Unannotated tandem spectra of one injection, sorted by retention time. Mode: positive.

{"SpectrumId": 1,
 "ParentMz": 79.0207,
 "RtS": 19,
 "peaks": [[46.9939, 83], [48.9749, 23], [60.9733, 25], [61.0097, 98], [62.0172, 116], [62.9892, 29], [63.9971, 999], [79.0206, 525]]}

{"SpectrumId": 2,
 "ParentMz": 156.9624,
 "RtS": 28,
 "peaks": [[63.0014, 285], [72.9862, 552], [78.9959, 95], [79.0209, 349], [88.9926, 66], [90.9953, 66], [106.9930, 340], [116.9762, 999], [138.9522, 181], [138.9644, 62]]}

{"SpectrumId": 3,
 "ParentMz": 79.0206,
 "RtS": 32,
 "peaks": [[46.9941, 79], [48.9738, 24], [61.0103, 126], [62.0173, 50], [62.9895, 39], [63.9972, 999], [79.0208, 442]]}

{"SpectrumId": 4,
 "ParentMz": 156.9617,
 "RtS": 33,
 "peaks": [[60.9854, 167], [63.9970, 334], [66.0214, 107], [72.9874, 614], [78.9840, 165], [79.0202, 461], [88.9914, 116], [106.9922, 390], [116.9773, 999], [116.9891, 162]]}

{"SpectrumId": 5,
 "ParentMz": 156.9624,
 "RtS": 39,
 "peaks": [[60.9868, 204], [62.0172, 78], [63.0016, 73], [72.9863, 339], [79.0217, 161], [88.9926, 91], [96.9949, 52], [103.9721, 61], [106.9929, 376], [116.9764, 999]]}

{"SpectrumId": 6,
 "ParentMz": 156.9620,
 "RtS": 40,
 "peaks": [[69.0685, 55], [72.9860, 472], [78.9849, 130], [78.9955, 70], [79.0207, 260], [88.9906, 82], [106.9673, 56], [106.9924, 178], [116.9765, 999], [138.9517, 208]]}

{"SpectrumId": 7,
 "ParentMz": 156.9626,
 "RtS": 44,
 "peaks": [[60.9853, 245], [63.0019, 198], [72.9852, 407], [78.9974, 147], [79.0203, 355], [99.9765, 125], [106.9672, 186], [106.9914, 365], [116.9759, 999], [138.9510, 162]]}

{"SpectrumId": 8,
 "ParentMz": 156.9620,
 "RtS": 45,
 "peaks": [[60.9862, 140], [63.9975, 180], [72.9858, 951], [78.9847, 163], [79.0207, 268], [88.9922, 107], [106.9922, 125], [116.9765, 999], [138.9524, 136], [156.9609, 162]]}

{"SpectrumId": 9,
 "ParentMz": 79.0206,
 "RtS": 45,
 "peaks": [[46.9936, 42], [48.9732, 27], [61.0102, 120], [62.0179, 94], [62.9895, 82], [63.9971, 999], [79.0207, 574]]}

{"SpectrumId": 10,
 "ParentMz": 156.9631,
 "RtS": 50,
 "peaks": [[63.0013, 108], [72.9859, 947], [78.9967, 67], [79.0204, 462], [88.9816, 67], [98.0593, 62], [100.9952, 69], [106.9921, 346], [116.9768, 999], [138.9546, 145]]}

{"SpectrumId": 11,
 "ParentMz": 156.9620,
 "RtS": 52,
 "peaks": [[60.9854, 47], [63.0002, 75], [63.9976, 85], [72.9860, 402], [79.0206, 126], [100.9933, 41], [106.9926, 162], [116.9767, 999], [130.9831, 43], [156.9639, 105]]}

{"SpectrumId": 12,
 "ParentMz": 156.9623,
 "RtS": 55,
 "peaks": [[63.0041, 58], [72.9857, 445], [79.0205, 295], [88.9921, 92], [106.9675, 53], [106.9924, 186], [116.9764, 999], [120.9648, 75], [138.9521, 132], [156.9624, 73]]}

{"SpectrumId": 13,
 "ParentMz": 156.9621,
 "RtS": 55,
 "peaks": [[63.0018, 85], [63.9978, 110], [72.9862, 531], [79.0206, 85], [88.9812, 55], [88.9927, 58], [106.9670, 56], [106.9920, 216], [116.9766, 999], [156.9613, 58]]}

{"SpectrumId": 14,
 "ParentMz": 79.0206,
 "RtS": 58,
 "peaks": [[46.9942, 37], [48.9738, 29], [61.0102, 122], [62.0174, 108], [62.9893, 62], [63.9972, 999], [65.0007, 26], [79.0207, 642]]}

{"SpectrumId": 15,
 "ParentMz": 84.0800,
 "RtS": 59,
 "peaks": [[55.0534, 367], [56.0505, 176], [65.0381, 103], [67.0159, 95], [82.0258, 180], [84.0803, 999]]}

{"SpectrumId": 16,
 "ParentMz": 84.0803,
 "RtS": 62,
 "peaks": [[55.0533, 70], [56.0484, 164], [56.9676, 67], [57.0690, 99], [68.0201, 85], [69.0562, 97], [71.9530, 73], [82.0257, 55], [82.0656, 46], [84.0802, 999]]}

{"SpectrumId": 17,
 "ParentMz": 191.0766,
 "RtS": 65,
 "peaks": [[80.9666, 87], [86.9935, 119], [105.9650, 83], [119.0587, 49], [136.8965, 28], [151.0717, 98], [170.0787, 81], [191.0781, 999]]}

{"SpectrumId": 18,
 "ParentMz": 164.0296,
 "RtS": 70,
 "peaks": [[62.9812, 999], [96.9225, 114], [120.0037, 208], [131.9138, 22], [134.0189, 60], [146.0827, 51], [164.0286, 35]]}

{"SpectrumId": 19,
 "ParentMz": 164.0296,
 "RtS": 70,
 "peaks": [[62.9812, 999], [63.0488, 50], [67.0156, 34], [74.0997, 47], [80.9482, 36], [93.0505, 33], [96.9232, 48], [120.0035, 391], [128.0719, 23], [164.0285, 178]]}

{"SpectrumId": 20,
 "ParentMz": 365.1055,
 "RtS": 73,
 "peaks": [[84.0799, 81], [120.9692, 30], [173.0904, 37], [177.0625, 67], [198.0860, 130], [199.0868, 76], [203.0529, 579], [204.0601, 29], [220.0672, 254], [365.1057, 999]]}

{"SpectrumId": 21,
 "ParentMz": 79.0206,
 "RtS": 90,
 "peaks": [[46.9944, 65], [48.9739, 47], [61.0106, 108], [62.0192, 54], [62.9899, 72], [63.9974, 999], [79.0213, 225]]}

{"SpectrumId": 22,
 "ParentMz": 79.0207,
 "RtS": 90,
 "peaks": [[46.9941, 93], [48.9734, 58], [61.0105, 135], [62.0183, 72], [62.9887, 62], [63.9973, 999], [79.0206, 333]]}

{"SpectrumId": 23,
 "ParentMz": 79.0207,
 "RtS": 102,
 "peaks": [[45.9863, 31], [46.9941, 73], [48.9730, 69], [61.0106, 181], [62.0173, 73], [62.9903, 48], [63.9972, 999], [79.0205, 224]]}

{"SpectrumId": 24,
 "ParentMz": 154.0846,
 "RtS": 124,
 "peaks": [[72.0835, 117], [76.0185, 56], [81.0114, 142], [83.0113, 58], [84.0782, 128], [92.0506, 92], [110.0350, 999], [136.0146, 367], [137.0107, 61]]}

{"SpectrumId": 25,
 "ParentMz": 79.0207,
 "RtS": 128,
 "peaks": [[45.9859, 61], [46.9948, 129], [51.0180, 41], [61.0097, 73], [62.0184, 132], [62.9889, 47], [63.9968, 999], [64.9700, 46], [79.0211, 338]]}

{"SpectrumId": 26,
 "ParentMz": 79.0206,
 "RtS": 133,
 "peaks": [[46.9941, 64], [61.0103, 140], [62.0182, 22], [62.9899, 90], [63.9972, 999], [72.4884, 42], [79.0205, 392]]}

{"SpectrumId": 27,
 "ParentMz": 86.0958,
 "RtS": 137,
 "peaks": [[57.0570, 356], [58.0599, 86], [68.0489, 46], [69.0692, 232], [86.0960, 999]]}

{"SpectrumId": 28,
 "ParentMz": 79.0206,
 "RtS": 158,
 "peaks": [[46.9938, 38], [48.9733, 30], [61.0103, 185], [62.0176, 55], [62.9893, 71], [63.9972, 999], [79.0210, 506]]}

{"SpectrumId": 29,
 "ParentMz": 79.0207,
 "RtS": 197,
 "peaks": [[46.9940, 145], [48.9728, 82], [60.9737, 28], [61.0107, 33], [62.0176, 87], [62.9888, 70], [63.9973, 999], [79.0209, 394]]}

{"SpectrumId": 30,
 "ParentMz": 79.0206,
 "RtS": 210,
 "peaks": [[46.9939, 223], [47.9647, 120], [48.9728, 105], [50.0133, 108], [50.9694, 108], [51.0224, 174], [62.0167, 88], [63.9971, 999], [65.9919, 113], [77.0383, 186]]}

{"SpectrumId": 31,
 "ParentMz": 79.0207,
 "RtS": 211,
 "peaks": [[46.9953, 61], [50.0152, 70], [61.0108, 117], [62.0176, 60], [62.9888, 63], [63.0218, 29], [63.9972, 999], [65.0014, 35], [77.0381, 452], [79.0203, 193]]}

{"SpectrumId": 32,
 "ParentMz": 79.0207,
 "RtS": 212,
 "peaks": [[46.9947, 194], [48.9732, 101], [51.0228, 136], [53.0379, 112], [60.9744, 71], [61.0120, 83], [62.9905, 71], [63.9970, 999], [77.0386, 484], [79.0204, 477]]}

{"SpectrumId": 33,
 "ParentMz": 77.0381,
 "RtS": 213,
 "peaks": [[49.0060, 217], [51.0232, 351], [61.9810, 127], [65.0009, 152], [74.0139, 382], [77.0384, 999]]}

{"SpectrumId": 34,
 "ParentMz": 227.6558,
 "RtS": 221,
 "peaks": [[53.9963, 43], [55.0543, 43], [69.0685, 62], [70.0648, 999], [84.0793, 172], [86.0957, 251], [106.0723, 44], [120.0823, 65], [130.0861, 46], [149.0223, 49]]}

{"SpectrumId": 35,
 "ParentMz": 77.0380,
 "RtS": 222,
 "peaks": [[45.5186, 48], [50.0143, 497], [51.0225, 999], [65.0011, 251], [74.0139, 180], [77.0374, 628]]}

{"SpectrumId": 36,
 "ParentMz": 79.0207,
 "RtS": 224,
 "peaks": [[46.9940, 339], [48.9742, 93], [49.0077, 76], [50.0145, 213], [51.0221, 396], [61.0106, 125], [62.9894, 148], [63.9970, 999], [74.0145, 103], [79.0209, 110]]}

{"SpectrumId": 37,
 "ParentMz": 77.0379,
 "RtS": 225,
 "peaks": [[47.9984, 114], [49.0057, 316], [50.0146, 291], [51.0224, 999], [55.0018, 73], [55.4075, 44], [65.0014, 60], [77.0390, 183]]}

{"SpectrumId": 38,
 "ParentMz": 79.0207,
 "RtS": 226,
 "peaks": [[48.9901, 72], [50.0144, 285], [51.0227, 70], [62.9889, 189], [63.9969, 999], [65.0028, 72], [65.9931, 73], [73.0057, 68], [77.0125, 119], [77.0385, 145]]}

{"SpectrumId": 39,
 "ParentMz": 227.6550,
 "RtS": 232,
 "peaks": [[56.0485, 58], [69.0697, 40], [70.0644, 999], [71.0715, 70], [72.0833, 34], [77.0377, 37], [84.0803, 138], [86.0958, 230], [98.0587, 43], [138.9655, 71]]}

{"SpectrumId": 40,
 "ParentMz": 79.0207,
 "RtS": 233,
 "peaks": [[46.9942, 170], [48.9740, 77], [50.0143, 34], [61.0103, 68], [62.0184, 57], [62.9892, 150], [63.9972, 999], [65.9930, 53], [77.0381, 33], [79.0212, 45]]}

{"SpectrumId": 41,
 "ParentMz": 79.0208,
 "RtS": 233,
 "peaks": [[46.9937, 75], [48.9735, 49], [61.0101, 116], [62.0172, 98], [63.9970, 999], [79.0209, 620]]}

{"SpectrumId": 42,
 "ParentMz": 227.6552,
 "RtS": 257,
 "peaks": [[56.0488, 38], [69.0681, 46], [70.0647, 999], [71.0683, 55], [84.0438, 31], [84.0800, 131], [86.0955, 286], [98.0600, 44], [130.0868, 26], [147.1131, 40]]}

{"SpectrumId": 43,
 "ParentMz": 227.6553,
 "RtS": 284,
 "peaks": [[56.0495, 28], [57.0562, 20], [69.0692, 73], [70.0647, 999], [71.0675, 36], [84.0801, 253], [86.0956, 174], [87.0997, 28], [98.0607, 42], [130.0867, 26]]}

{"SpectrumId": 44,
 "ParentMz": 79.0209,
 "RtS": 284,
 "peaks": [[46.9941, 29], [48.9742, 25], [60.9734, 35], [61.0101, 153], [62.0181, 91], [62.9889, 38], [63.9970, 999], [77.0376, 36], [79.0208, 455]]}

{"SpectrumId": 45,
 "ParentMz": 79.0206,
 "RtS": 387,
 "peaks": [[46.9942, 143], [48.9734, 44], [61.0110, 55], [62.0177, 22], [62.9894, 63], [63.9973, 999], [79.0207, 278]]}

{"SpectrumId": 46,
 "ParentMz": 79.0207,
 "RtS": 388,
 "peaks": [[45.9861, 22], [46.9944, 130], [48.9741, 65], [61.0108, 66], [62.0169, 57], [62.9896, 137], [63.9973, 999], [79.0207, 370]]}

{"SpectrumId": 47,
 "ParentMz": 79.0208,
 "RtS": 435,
 "peaks": [[46.9940, 94], [48.9733, 33], [62.0179, 65], [62.9886, 150], [63.9975, 999], [64.0210, 25], [69.4869, 21], [79.0202, 288]]}

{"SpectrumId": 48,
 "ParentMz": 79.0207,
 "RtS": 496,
 "peaks": [[46.9938, 134], [48.9736, 68], [58.9959, 22], [60.9722, 21], [61.0104, 115], [62.9890, 64], [63.9973, 999], [79.0204, 285]]}

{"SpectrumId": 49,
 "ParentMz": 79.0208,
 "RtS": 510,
 "peaks": [[46.9939, 107], [48.9738, 50], [61.0097, 86], [62.0171, 46], [62.9883, 69], [63.9971, 999], [79.0210, 195]]}

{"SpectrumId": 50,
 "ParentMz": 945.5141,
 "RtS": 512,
 "peaks": [[70.0649, 480], [226.1195, 999], [355.1588, 359], [468.2426, 471], [472.2407, 635], [473.2435, 249], [518.2556, 245], [636.2982, 258], [753.3748, 945], [754.3792, 380]]}

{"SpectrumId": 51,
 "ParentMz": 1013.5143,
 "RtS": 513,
 "peaks": [[70.0647, 72], [209.0527, 32], [306.1056, 323], [307.1084, 45], [373.1851, 42], [419.1903, 159], [420.1925, 61], [518.2585, 999], [519.2607, 232], [520.2657, 40]]}

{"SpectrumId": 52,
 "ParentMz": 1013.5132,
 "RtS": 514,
 "peaks": [[70.0641, 91], [209.0517, 32], [306.1053, 353], [307.1086, 43], [373.1851, 96], [419.1902, 243], [420.1928, 43], [518.2581, 999], [519.2623, 240], [520.2650, 38]]}

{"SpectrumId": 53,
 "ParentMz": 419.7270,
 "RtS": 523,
 "peaks": [[70.0645, 999], [71.0678, 57], [120.0815, 46], [155.0815, 148], [183.1491, 89], [213.0869, 46], [217.1336, 54], [230.1132, 201], [252.1339, 51], [337.2246, 52]]}

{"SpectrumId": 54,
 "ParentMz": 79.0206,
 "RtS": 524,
 "peaks": [[46.9942, 88], [48.9728, 78], [61.0109, 123], [62.0184, 88], [62.9893, 66], [63.9972, 999], [64.9683, 30], [79.0207, 448]]}

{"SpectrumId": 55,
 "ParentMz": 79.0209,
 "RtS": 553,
 "peaks": [[46.9936, 104], [48.9741, 70], [61.0099, 119], [62.0176, 43], [62.9892, 97], [63.9973, 999], [64.9999, 31], [79.0210, 241]]}

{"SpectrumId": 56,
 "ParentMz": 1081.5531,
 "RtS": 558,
 "peaks": [[70.0643, 81], [195.0745, 52], [229.1550, 54], [296.1375, 116], [342.1425, 196], [439.1956, 313], [440.1986, 83], [552.2784, 999], [553.2809, 262], [554.2845, 58]]}

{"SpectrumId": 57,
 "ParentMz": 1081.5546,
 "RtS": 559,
 "peaks": [[70.0648, 60], [195.0734, 77], [229.1547, 51], [296.1372, 108], [342.1426, 186], [439.1956, 408], [440.1989, 85], [552.2796, 999], [553.2833, 304], [554.2874, 45]]}

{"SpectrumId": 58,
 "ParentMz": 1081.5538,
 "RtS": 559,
 "peaks": [[70.0641, 46], [195.0749, 60], [296.1364, 154], [342.1422, 228], [438.2102, 73], [439.1939, 386], [440.1996, 70], [552.2784, 999], [553.2808, 273], [554.2844, 52]]}

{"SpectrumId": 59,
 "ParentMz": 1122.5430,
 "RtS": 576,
 "peaks": [[70.0648, 151], [359.2061, 293], [501.2484, 249], [527.2975, 187], [603.3289, 150], [655.3218, 271], [865.4502, 364], [866.4531, 198], [1033.5356, 117], [1122.5433, 999]]}

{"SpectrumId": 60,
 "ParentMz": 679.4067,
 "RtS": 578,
 "peaks": [[70.0644, 596], [72.0812, 93], [104.0536, 46], [169.1334, 52], [211.1447, 59], [213.0847, 55], [213.1238, 999], [214.1269, 173], [244.1290, 54], [523.8189, 63]]}

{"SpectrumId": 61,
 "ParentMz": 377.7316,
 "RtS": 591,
 "peaks": [[70.0647, 999], [71.0693, 31], [72.0798, 121], [86.0978, 51], [116.0710, 26], [165.1035, 25], [169.1331, 49], [195.1524, 29], [197.1280, 153], [296.1965, 52]]}

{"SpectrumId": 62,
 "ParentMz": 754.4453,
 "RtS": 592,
 "peaks": [[70.0644, 999], [72.0798, 128], [169.1338, 482], [197.1276, 136], [296.1968, 182], [360.1915, 727], [361.1925, 211], [367.2693, 84], [395.2646, 105], [754.4514, 182]]}

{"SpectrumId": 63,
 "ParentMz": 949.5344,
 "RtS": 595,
 "peaks": [[70.0649, 142], [211.1442, 55], [213.1241, 999], [214.1281, 86], [226.1204, 60], [244.1274, 54], [340.1629, 61], [653.3602, 125], [654.3668, 67], [949.5285, 81]]}

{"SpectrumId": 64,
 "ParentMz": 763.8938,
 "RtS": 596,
 "peaks": [[70.0644, 424], [147.0758, 237], [155.0821, 223], [183.1488, 240], [229.1589, 99], [244.1292, 999], [245.1319, 159], [263.1359, 80], [337.2206, 130], [656.3188, 109]]}

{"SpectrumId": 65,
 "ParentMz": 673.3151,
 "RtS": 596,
 "peaks": [[70.0657, 118], [116.0707, 125], [165.0271, 135], [217.1318, 99], [229.1596, 103], [263.1385, 121], [348.1528, 113], [375.1755, 106], [560.2330, 151], [673.3145, 999]]}

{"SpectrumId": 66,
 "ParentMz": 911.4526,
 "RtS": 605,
 "peaks": [[70.0645, 101], [195.0743, 98], [249.0847, 56], [292.1264, 140], [347.1340, 65], [439.1936, 92], [493.2068, 65], [501.2491, 108], [536.2459, 68], [911.4534, 999]]}

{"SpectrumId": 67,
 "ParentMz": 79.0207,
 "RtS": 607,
 "peaks": [[46.9942, 30], [48.9736, 64], [61.0101, 117], [62.0176, 32], [62.9892, 81], [63.9974, 999], [64.9734, 31], [77.0385, 20], [79.0207, 206]]}

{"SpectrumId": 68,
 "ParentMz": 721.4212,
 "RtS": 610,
 "peaks": [[70.0647, 846], [86.0958, 60], [150.0931, 58], [183.1498, 127], [195.1113, 44], [211.1437, 55], [229.1553, 999], [230.1584, 93], [320.1603, 88], [439.2917, 78]]}

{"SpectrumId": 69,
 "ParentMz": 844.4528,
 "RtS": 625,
 "peaks": [[70.0638, 363], [86.0957, 172], [101.0730, 187], [169.1347, 104], [187.1482, 85], [197.1284, 211], [213.1091, 85], [245.1130, 350], [285.1553, 80], [844.4491, 999]]}

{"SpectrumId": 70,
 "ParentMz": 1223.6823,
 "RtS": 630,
 "peaks": [[70.0645, 999], [120.0819, 474], [171.1491, 578], [195.1132, 421], [217.1335, 733], [245.1290, 603], [342.1830, 517], [880.5188, 426], [926.4886, 365], [1223.6819, 658]]}

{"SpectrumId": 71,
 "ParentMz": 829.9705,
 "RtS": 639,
 "peaks": [[70.0644, 632], [86.0980, 112], [116.0697, 89], [183.1492, 164], [195.1135, 107], [244.1287, 999], [245.1305, 164], [409.2052, 89], [455.2689, 109], [658.8819, 96]]}

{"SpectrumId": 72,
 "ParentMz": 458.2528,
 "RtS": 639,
 "peaks": [[70.0649, 999], [98.0974, 119], [145.0655, 89], [162.0925, 215], [217.1355, 113], [229.1552, 445], [245.1297, 104], [261.1601, 175], [289.1534, 230], [296.1030, 115]]}

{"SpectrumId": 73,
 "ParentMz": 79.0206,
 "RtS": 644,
 "peaks": [[46.9939, 265], [48.9738, 155], [53.0394, 52], [54.4986, 63], [62.0174, 170], [62.9899, 174], [63.9969, 999], [64.9684, 74], [66.0031, 46], [79.0205, 62]]}

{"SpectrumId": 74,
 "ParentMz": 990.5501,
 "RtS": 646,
 "peaks": [[86.0955, 151], [127.0852, 210], [248.1352, 307], [347.2054, 267], [382.1783, 168], [389.2518, 181], [446.2748, 362], [447.2800, 200], [589.3312, 164], [990.5489, 999]]}

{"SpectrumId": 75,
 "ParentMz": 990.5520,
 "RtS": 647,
 "peaks": [[70.0638, 427], [120.0819, 146], [248.1369, 268], [347.2045, 433], [433.2450, 158], [446.2737, 336], [447.2758, 175], [451.2628, 186], [686.3820, 173], [990.5513, 999]]}

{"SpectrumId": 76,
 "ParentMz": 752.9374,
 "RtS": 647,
 "peaks": [[70.0644, 620], [72.0801, 220], [86.0956, 160], [183.1492, 120], [211.1432, 112], [263.1410, 351], [264.1414, 105], [308.1983, 140], [360.1929, 999], [361.1970, 133]]}

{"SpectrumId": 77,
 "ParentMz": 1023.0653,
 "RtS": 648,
 "peaks": [[263.1378, 216], [308.1562, 82], [340.1624, 143], [360.1911, 999], [361.1974, 144], [453.2437, 88], [537.3033, 110], [620.3328, 92], [653.3627, 144], [1023.0656, 128]]}

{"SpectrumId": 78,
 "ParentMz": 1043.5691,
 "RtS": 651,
 "peaks": [[70.0651, 144], [200.1400, 144], [245.1128, 999], [472.2924, 154], [583.3213, 257], [638.3522, 146], [827.4215, 481], [828.4219, 166], [1032.5905, 176], [1043.5675, 258]]}

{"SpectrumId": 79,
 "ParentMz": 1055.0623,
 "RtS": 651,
 "peaks": [[70.0688, 160], [126.0541, 164], [200.1400, 352], [245.1106, 334], [818.9479, 123], [819.4537, 149], [827.4333, 121], [941.5085, 132], [1045.0758, 204], [1055.0629, 999]]}

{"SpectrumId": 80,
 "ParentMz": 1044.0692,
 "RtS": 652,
 "peaks": [[245.1135, 753], [246.1172, 173], [373.1722, 77], [827.4232, 702], [828.4249, 348], [829.4256, 103], [921.5203, 106], [922.0238, 174], [926.4877, 85], [1044.0721, 999]]}

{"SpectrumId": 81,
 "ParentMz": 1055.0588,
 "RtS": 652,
 "peaks": [[70.0645, 116], [86.0956, 115], [155.1175, 124], [167.1174, 91], [200.1381, 117], [245.1132, 280], [940.9965, 160], [941.4993, 237], [1045.5826, 129], [1055.0623, 999]]}

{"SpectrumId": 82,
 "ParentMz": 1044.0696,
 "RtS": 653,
 "peaks": [[70.0653, 171], [245.1135, 999], [246.1154, 107], [455.2668, 98], [583.3234, 169], [584.3244, 81], [638.3466, 144], [827.4227, 449], [828.4266, 214], [1044.0710, 943]]}

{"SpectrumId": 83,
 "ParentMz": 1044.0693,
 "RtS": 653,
 "peaks": [[70.0648, 121], [245.1131, 918], [246.1162, 148], [355.1592, 78], [455.2650, 83], [583.3229, 167], [638.3489, 74], [827.4210, 431], [828.4236, 128], [1044.0702, 999]]}

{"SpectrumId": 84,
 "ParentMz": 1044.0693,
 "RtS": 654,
 "peaks": [[70.0648, 65], [245.1132, 999], [246.1162, 135], [583.3246, 99], [638.3488, 96], [827.4232, 342], [828.4262, 255], [922.0210, 61], [1032.5930, 77], [1044.0717, 896]]}

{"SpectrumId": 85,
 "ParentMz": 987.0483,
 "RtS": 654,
 "peaks": [[126.0533, 147], [134.0700, 131], [169.1336, 225], [245.1133, 999], [373.1689, 139], [456.2674, 121], [583.3239, 285], [751.4312, 131], [828.4274, 145], [987.0469, 156]]}

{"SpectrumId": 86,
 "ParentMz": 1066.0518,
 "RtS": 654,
 "peaks": [[194.0779, 59], [422.2380, 97], [716.3530, 59], [952.4863, 98], [1043.5486, 60], [1044.0382, 98], [1044.5343, 82], [1055.5510, 70], [1064.5400, 59], [1066.0494, 999]]}

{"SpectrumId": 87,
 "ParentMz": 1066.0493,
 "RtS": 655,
 "peaks": [[635.2636, 62], [714.3787, 65], [814.4351, 81], [864.4102, 62], [996.6616, 76], [1044.5453, 98], [1047.5011, 62], [1059.6428, 109], [1063.0374, 65], [1066.0500, 999]]}

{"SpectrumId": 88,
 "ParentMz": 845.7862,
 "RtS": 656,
 "peaks": [[70.0644, 468], [136.0762, 225], [148.0610, 172], [173.1304, 231], [200.1395, 225], [229.1530, 196], [245.1135, 999], [622.8324, 216], [653.3662, 193], [654.3599, 231]]}

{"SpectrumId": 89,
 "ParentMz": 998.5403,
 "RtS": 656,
 "peaks": [[70.0639, 275], [86.0962, 150], [126.0563, 104], [211.1453, 171], [229.1619, 120], [245.1122, 317], [342.1787, 115], [383.2335, 107], [940.9980, 106], [998.5428, 999]]}

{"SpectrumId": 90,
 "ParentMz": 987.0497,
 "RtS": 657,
 "peaks": [[70.0644, 177], [245.1125, 999], [246.1171, 102], [455.2650, 95], [583.3201, 130], [638.3509, 87], [751.4315, 106], [827.4201, 236], [828.4293, 125], [987.0486, 347]]}

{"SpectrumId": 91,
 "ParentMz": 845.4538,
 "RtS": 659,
 "peaks": [[70.0644, 999], [101.0721, 181], [136.0861, 281], [173.1271, 334], [229.1557, 259], [245.1126, 680], [246.1166, 340], [340.1575, 331], [557.8129, 172], [653.3643, 200]]}

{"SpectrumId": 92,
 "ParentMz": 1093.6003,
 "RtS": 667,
 "peaks": [[199.1082, 227], [227.1009, 681], [229.1149, 205], [342.1792, 300], [344.1808, 999], [454.2269, 207], [583.3256, 336], [926.4879, 605], [927.4831, 478], [1093.6023, 979]]}

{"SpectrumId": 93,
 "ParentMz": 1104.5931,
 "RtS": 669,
 "peaks": [[199.1083, 71], [200.1404, 95], [228.1330, 96], [344.1843, 79], [927.4900, 74], [990.5322, 143], [991.0325, 180], [1094.6041, 76], [1095.1104, 91], [1104.5918, 999]]}

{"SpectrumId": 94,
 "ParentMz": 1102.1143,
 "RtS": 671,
 "peaks": [[227.1019, 286], [228.1349, 301], [245.1126, 347], [344.1832, 893], [926.4864, 396], [927.4890, 410], [1093.0992, 636], [1093.6031, 999], [1094.1049, 570], [1094.6085, 428]]}

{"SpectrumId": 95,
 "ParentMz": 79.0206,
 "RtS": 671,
 "peaks": [[46.9945, 41], [48.9746, 30], [50.9712, 39], [60.4796, 20], [61.0103, 117], [62.0180, 60], [62.9897, 74], [63.9974, 999], [79.0209, 458]]}

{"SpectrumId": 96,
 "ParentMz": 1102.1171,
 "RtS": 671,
 "peaks": [[344.1812, 953], [455.2642, 256], [583.3235, 333], [926.4909, 330], [927.4862, 464], [991.0284, 284], [1093.1019, 775], [1093.6029, 999], [1094.1071, 539], [1094.6068, 277]]}

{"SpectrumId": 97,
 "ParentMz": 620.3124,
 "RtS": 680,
 "peaks": [[70.0653, 999], [102.0585, 180], [155.0805, 246], [183.1508, 334], [211.1234, 180], [230.1134, 628], [264.1780, 198], [402.1801, 264], [594.9709, 253], [609.3365, 231]]}

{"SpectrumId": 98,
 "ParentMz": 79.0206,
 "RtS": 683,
 "peaks": [[46.9935, 42], [48.9734, 68], [60.9853, 20], [61.0102, 157], [62.0170, 80], [63.9973, 999], [65.4739, 23], [65.4799, 25], [79.0209, 582]]}

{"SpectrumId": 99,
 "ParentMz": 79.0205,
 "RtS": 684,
 "peaks": [[46.9942, 258], [58.9886, 49], [61.0106, 111], [62.0177, 21], [62.9903, 84], [63.9972, 999], [64.9683, 49], [65.0007, 71], [79.0207, 304]]}

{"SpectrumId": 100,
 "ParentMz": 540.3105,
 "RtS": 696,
 "peaks": [[70.0642, 999], [86.0954, 230], [120.0823, 113], [132.1019, 602], [169.1333, 340], [197.1304, 180], [295.1898, 130], [409.2110, 187], [473.2758, 184], [508.2771, 121]]}

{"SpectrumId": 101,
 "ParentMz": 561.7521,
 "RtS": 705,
 "peaks": [[70.0646, 197], [107.0500, 133], [232.0816, 120], [246.0838, 131], [475.7306, 126], [519.1822, 123], [525.2615, 133], [547.2554, 131], [553.7678, 207], [561.7564, 999]]}

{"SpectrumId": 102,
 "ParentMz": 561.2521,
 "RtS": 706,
 "peaks": [[70.0650, 214], [210.0758, 74], [245.1293, 83], [254.0965, 72], [394.1993, 110], [445.1433, 77], [525.2603, 138], [525.7664, 86], [540.2676, 70], [561.2509, 999]]}

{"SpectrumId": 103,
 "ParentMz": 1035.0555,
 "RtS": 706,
 "peaks": [[70.0640, 178], [245.1136, 999], [342.1797, 154], [395.2660, 151], [455.2614, 137], [638.3508, 186], [827.4214, 405], [849.4432, 139], [930.5155, 222], [1035.0448, 173]]}

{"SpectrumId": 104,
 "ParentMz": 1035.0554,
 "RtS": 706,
 "peaks": [[101.0713, 179], [245.1125, 999], [537.2978, 187], [583.3176, 181], [818.1919, 193], [827.4210, 388], [930.5144, 343], [933.5325, 176], [1032.5970, 218], [1035.0522, 416]]}

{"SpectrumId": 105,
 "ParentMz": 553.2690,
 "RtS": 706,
 "peaks": [[70.0642, 999], [72.0796, 211], [110.0721, 142], [136.0750, 531], [183.1501, 139], [423.1983, 157], [448.7021, 196], [539.2753, 190], [540.2758, 235], [553.2618, 229]]}

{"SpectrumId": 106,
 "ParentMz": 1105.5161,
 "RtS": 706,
 "peaks": [[70.0650, 290], [74.0602, 252], [84.0799, 152], [129.1014, 198], [188.1011, 152], [372.1932, 185], [373.2234, 157], [654.3442, 149], [865.4593, 195], [1105.5123, 999]]}

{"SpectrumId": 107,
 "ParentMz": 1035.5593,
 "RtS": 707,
 "peaks": [[86.0957, 264], [167.1193, 247], [245.1131, 999], [246.1172, 267], [308.1629, 219], [409.2417, 264], [455.2662, 290], [827.4198, 343], [828.4302, 304], [930.5079, 261]]}

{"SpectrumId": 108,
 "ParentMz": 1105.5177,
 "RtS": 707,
 "peaks": [[70.0649, 490], [86.0954, 300], [110.0716, 213], [205.1303, 213], [359.2036, 233], [603.3244, 296], [656.3268, 201], [926.4869, 197], [1034.5383, 257], [1105.5178, 999]]}

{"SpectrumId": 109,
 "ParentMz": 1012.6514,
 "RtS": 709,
 "peaks": [[86.0956, 999], [101.0714, 231], [191.1176, 209], [219.1155, 252], [258.1111, 206], [307.1382, 206], [310.2102, 206], [317.2172, 307], [320.1580, 209], [1011.0759, 202]]}

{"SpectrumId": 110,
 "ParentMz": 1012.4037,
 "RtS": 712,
 "peaks": [[84.0429, 476], [86.0956, 999], [120.0823, 408], [136.0759, 317], [185.1290, 361], [191.1182, 769], [204.1354, 321], [227.1019, 353], [317.2199, 389], [1003.0242, 369]]}

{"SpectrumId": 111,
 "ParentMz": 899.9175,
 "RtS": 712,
 "peaks": [[86.0951, 999], [120.0807, 533], [229.0903, 208], [229.1194, 243], [258.1093, 282], [565.2856, 227], [748.4014, 219], [777.0298, 208], [782.6264, 219], [876.7616, 215]]}

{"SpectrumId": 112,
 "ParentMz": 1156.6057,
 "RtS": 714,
 "peaks": [[86.0958, 999], [120.0829, 279], [121.0832, 200], [204.1362, 265], [219.1128, 410], [228.1399, 200], [320.1589, 220], [340.1852, 282], [453.2700, 251], [704.2068, 196]]}

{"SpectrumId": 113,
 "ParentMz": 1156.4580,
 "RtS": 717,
 "peaks": [[86.0958, 999], [120.0810, 248], [191.1182, 302], [197.1288, 262], [204.1340, 607], [243.1314, 352], [320.1582, 262], [453.2690, 345], [939.4571, 298], [956.2294, 241]]}

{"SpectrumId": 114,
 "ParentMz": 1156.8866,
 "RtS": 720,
 "peaks": [[86.0948, 294], [101.0703, 233], [120.0810, 292], [191.1176, 323], [199.1062, 254], [317.2200, 190], [584.3196, 192], [644.4284, 230], [1154.4664, 204], [1156.8889, 999]]}

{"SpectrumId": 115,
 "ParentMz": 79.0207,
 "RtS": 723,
 "peaks": [[46.9945, 151], [56.9635, 20], [60.9723, 31], [61.0097, 93], [62.0189, 114], [62.9890, 71], [63.9970, 999], [64.9697, 30], [65.4796, 32], [79.0208, 452]]}

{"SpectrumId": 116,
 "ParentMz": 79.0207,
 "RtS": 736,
 "peaks": [[46.9949, 206], [47.9666, 57], [48.9739, 205], [61.0099, 57], [62.0191, 64], [63.9969, 999], [64.6307, 24], [64.9987, 41], [65.4786, 61], [79.0208, 516]]}

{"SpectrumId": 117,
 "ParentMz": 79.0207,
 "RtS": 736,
 "peaks": [[46.9942, 61], [61.0102, 228], [62.0183, 122], [62.0276, 24], [62.9891, 51], [63.9972, 999], [72.9910, 48], [79.0207, 457]]}

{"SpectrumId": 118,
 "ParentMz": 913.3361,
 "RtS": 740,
 "peaks": [[70.0650, 30], [343.0835, 143], [344.0876, 29], [345.0792, 25], [369.0634, 554], [370.0663, 89], [468.1678, 999], [469.1692, 331], [470.1706, 82], [471.1646, 28]]}

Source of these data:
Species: Pseudomonas aeruginosa
Acquired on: timsTOF Pro
Preparation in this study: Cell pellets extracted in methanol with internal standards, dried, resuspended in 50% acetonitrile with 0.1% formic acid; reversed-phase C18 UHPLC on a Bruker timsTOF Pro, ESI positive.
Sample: time: grown to OD600 about 2; medium: LB medium; material: bacterial cell pellet; method: reversed-phase C18 LC-MS, ESI positive, timsTOF Pro; strain: isolate Psae1837; extract: methanol
Title: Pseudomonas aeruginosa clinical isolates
